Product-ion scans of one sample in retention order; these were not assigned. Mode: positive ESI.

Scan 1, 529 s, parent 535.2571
++ 5-20% | 259.130, 419.222, 420.224, 422.022, 434.213, 448.263, 450.270, 461.232, 463.238, 463.284, 506.230, 529.777, 533.336, 533.445
+++ 20-50% | 436.260, 448.222, 533.253
++++ >50% | 434.244, 435.254, 447.220, 507.274, 508.284

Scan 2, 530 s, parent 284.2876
++++ >50% | 102.087, 113.054, 125.073, 130.127, 133.923, 205.111, 210.184, 220.035, 225.143, 228.241, 252.993, 265.182, 268.296, 270.759, 282.159

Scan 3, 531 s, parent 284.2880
++++ >50% | 58.979, 131.975, 135.049, 157.966, 161.101, 167.141, 194.902, 199.888, 209.184, 216.920, 227.979, 241.162, 246.189, 249.174, 250.164, 265.255, 268.289, 282.156, 282.274

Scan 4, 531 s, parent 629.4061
+++ 20-50% | 423.934, 565.264
++++ >50% | 148.087, 219.018, 219.168, 231.073, 256.143, 288.926, 303.163, 311.312, 335.136, 363.213, 378.892, 446.393, 521.200, 537.272, 568.510, 595.871, 601.989, 609.390, 611.042, 626.926

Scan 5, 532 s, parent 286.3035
++ 5-20% | 116.107, 127.147, 129.006, 147.081, 157.017, 165.048, 174.184, 187.980, 218.924, 220.934, 223.896, 227.199, 236.074, 241.128, 244.123, 246.201, 252.063, 261.168, 265.123, 268.286, 269.305
++++ >50% | 284.297

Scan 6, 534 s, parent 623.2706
++ 5-20% | 435.217, 449.229, 450.236, 451.250, 464.218, 479.229, 521.219, 522.226, 533.256, 534.250, 535.231, 536.244, 552.263, 595.262, 596.263, 605.272, 621.416
+++ 20-50% | 463.213, 477.229, 478.232, 551.257
++++ >50% | 550.258

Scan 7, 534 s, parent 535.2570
++ 5-20% | 104.057, 120.091, 265.169, 291.109, 335.213, 373.161, 421.254, 424.918, 434.241, 462.245, 472.772, 478.476, 520.524
+++ 20-50% | 372.360, 435.249, 447.217, 448.215, 506.220, 507.268, 528.322, 533.257
++++ >50% | 533.445

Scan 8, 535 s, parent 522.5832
++++ >50% | 175.170, 185.857, 241.208, 253.104, 254.058, 263.124, 271.316, 279.035, 299.270, 318.908, 326.894, 345.334, 367.817, 399.174, 399.914, 436.774, 463.766, 489.311, 499.009, 501.591, 505.324, 507.030

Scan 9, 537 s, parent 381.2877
++++ >50% | 104.917, 125.129, 158.963, 174.946, 175.948, 188.002, 201.860, 218.223, 245.156, 267.084, 291.135, 296.344, 337.746, 338.351, 339.071, 339.159, 341.016, 348.273, 363.125, 364.788, 378.303, 379.213

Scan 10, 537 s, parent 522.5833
++++ >50% | 114.130, 158.993, 196.958, 268.132, 270.314, 273.076, 359.248, 364.963, 373.184, 383.228, 389.243, 406.853, 419.218, 443.270, 444.264, 446.212, 456.142, 472.771, 483.219, 490.301, 512.408, 519.336

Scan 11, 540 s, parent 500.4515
+++ 20-50% | 104.059, 105.069, 105.935, 106.072, 139.062, 140.163, 144.080, 158.956, 262.931, 308.301, 343.178, 430.240, 482.446, 497.087, 498.570
++++ >50% | 147.094, 161.111, 226.952, 294.942, 367.021, 372.363, 497.575

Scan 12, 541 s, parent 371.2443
++ 5-20% | 157.012, 194.087, 208.072, 211.146, 229.162, 238.917, 243.188, 282.905, 292.033, 303.164, 306.144, 310.176, 321.255, 326.765, 329.686, 330.717, 345.904, 364.181, 369.189
+++ 20-50% | 328.270, 369.314
++++ >50% | 327.265

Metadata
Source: Cyanobacteria
Mass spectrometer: maXis
Study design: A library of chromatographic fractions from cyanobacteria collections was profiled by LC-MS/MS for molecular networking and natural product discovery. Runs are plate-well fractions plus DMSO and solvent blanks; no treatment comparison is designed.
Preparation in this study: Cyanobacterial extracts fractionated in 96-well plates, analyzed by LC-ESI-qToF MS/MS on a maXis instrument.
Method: LC-ESI-qToF MS/MS, maXis
Title: Cyanobacteria
